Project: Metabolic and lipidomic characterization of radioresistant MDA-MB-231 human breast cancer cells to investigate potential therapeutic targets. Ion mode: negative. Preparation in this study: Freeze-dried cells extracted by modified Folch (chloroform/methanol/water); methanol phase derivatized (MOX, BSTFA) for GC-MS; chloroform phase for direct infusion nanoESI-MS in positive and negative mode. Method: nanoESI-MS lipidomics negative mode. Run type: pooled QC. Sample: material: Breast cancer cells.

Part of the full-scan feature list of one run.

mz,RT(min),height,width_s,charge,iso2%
615.9,0.55,6.6e3,4,-,-
835.6,0.55,5.6e3,9,-,-
613.5,0.55,4.0e3,4,-,-
758.7,0.55,3.4e3,3,-,-
820.4,0.55,3.4e3,10,-,-
556.2,0.55,2.9e3,8,-,-
818.4,0.55,6.8e3,7,1,-
718.6,0.55,6.6e3,9,-,-
587.7,0.55,5.5e3,7,-,-
596.8,0.55,3.8e3,5,-,-
746.6,0.55,3.6e3,5,-,-
1041.5,0.55,3.5e3,4,-,-
816.5,0.55,3.5e3,4,1,-
509.7,0.55,3.1e3,2,-,-
1070.8,0.55,3.1e3,2,-,-
837.4,0.55,3.0e3,9,-,-
863.6,0.56,6.8e3,3,-,-
588.1,0.56,5.7e3,4,-,-
580.9,0.56,4.3e3,5,-,-
889.6,0.56,3.2e3,2,-,-
840.3,0.56,2.8e3,4,-,-
592.1,0.56,6.1e3,9,-,-
558.5,0.56,5.6e3,3,-,-
808.1,0.56,6.6e3,6,-,-
590.2,0.56,5.4e3,12,-,-
775.8,0.56,3.9e3,1,-,-
861.8,0.56,3.5e3,3,-,-
790.8,0.56,3.5e3,2,1,-
599.1,0.56,3.1e3,12,-,-
838.5,0.56,3.0e3,8,-,-
523.1,0.56,2.9e3,8,-,-
793.4,0.56,2.9e3,3,-,-
887.6,0.56,6.9e3,2,-,-
609.9,0.56,6.4e3,5,-,-
593.6,0.56,5.9e3,1,-,-
612.8,0.56,5.8e3,15,-,-
775.6,0.56,4.5e3,7,-,-
791.3,0.56,3.4e3,6,1,-
596.5,0.57,5.6e3,1,-,-
552.2,0.57,4.7e3,10,-,-
718.4,0.57,4.5e3,1,-,-
819.7,0.57,4.2e3,1,-,-
642.2,0.57,3.6e3,8,-,-
569.0,0.57,3.4e3,3,-,-
567.2,0.57,6.2e3,9,-,-
599.1,0.57,3.2e3,4,-,-
865.5,0.57,3.0e3,5,-,-
747.4,0.57,6.5e3,3,-,-
761.8,0.57,5.3e3,1,-,-
580.3,0.57,4.9e3,5,-,-
577.2,0.57,4.6e3,6,-,-
579.2,0.57,4.5e3,8,-,-
1063.6,0.57,3.6e3,7,-,-
1038.5,0.57,3.5e3,7,-,-
721.5,0.57,3.4e3,5,-,-
774.8,0.57,2.8e3,3,-,-
758.1,0.57,5.3e3,11,-,-
566.7,0.57,5.0e3,3,-,-
626.1,0.57,4.1e3,1,-,-
591.1,0.57,3.8e3,1,-,-
634.2,0.57,3.3e3,5,-,-
1040.3,0.57,3.2e3,1,-,-
539.2,0.57,6.9e3,5,-,-
557.0,0.57,6.1e3,14,1,-
809.6,0.57,3.9e3,4,-,-
889.6,0.57,3.6e3,2,-,-
1088.1,0.57,3.1e3,4,-,-
742.6,0.57,2.9e3,4,-,-
568.1,0.58,7.2e3,5,-,-
617.2,0.58,4.1e3,7,-,-
888.6,0.58,3.8e3,4,-,-
539.7,0.58,3.8e3,7,-,-
1014.4,0.58,3.6e3,1,-,-
722.6,0.58,3.6e3,5,-,-
773.6,0.58,3.2e3,8,-,-
595.3,0.58,5.8e3,7,-,-
790.0,0.58,4.3e3,2,-,-
834.5,0.58,4.1e3,7,-,-
1065.1,0.58,3.3e3,8,-,-
1060.0,0.58,3.1e3,16,-,-
808.5,0.58,5.8e3,4,-,-
790.4,0.58,5.8e3,6,-,-
749.5,0.58,4.7e3,3,-,-
631.0,0.58,4.1e3,4,-,-
580.6,0.58,3.7e3,4,-,-
831.9,0.58,3.6e3,11,-,-
764.5,0.58,3.3e3,3,-,-
776.5,0.58,3.0e3,6,-,-
721.6,0.58,2.9e3,4,-,-
600.5,0.58,2.8e3,2,-,-
538.5,0.58,5.5e3,6,-,-
613.7,0.58,4.8e3,13,-,-
592.5,0.58,4.5e3,1,-,-
600.1,0.58,3.8e3,1,1,-
632.3,0.58,3.2e3,1,-,-
656.1,0.58,2.9e3,6,-,-
532.8,0.58,2.8e3,2,-,-
590.1,0.58,5.9e3,6,-,-
595.8,0.58,3.6e3,1,-,-
810.6,0.58,3.6e3,3,1,-
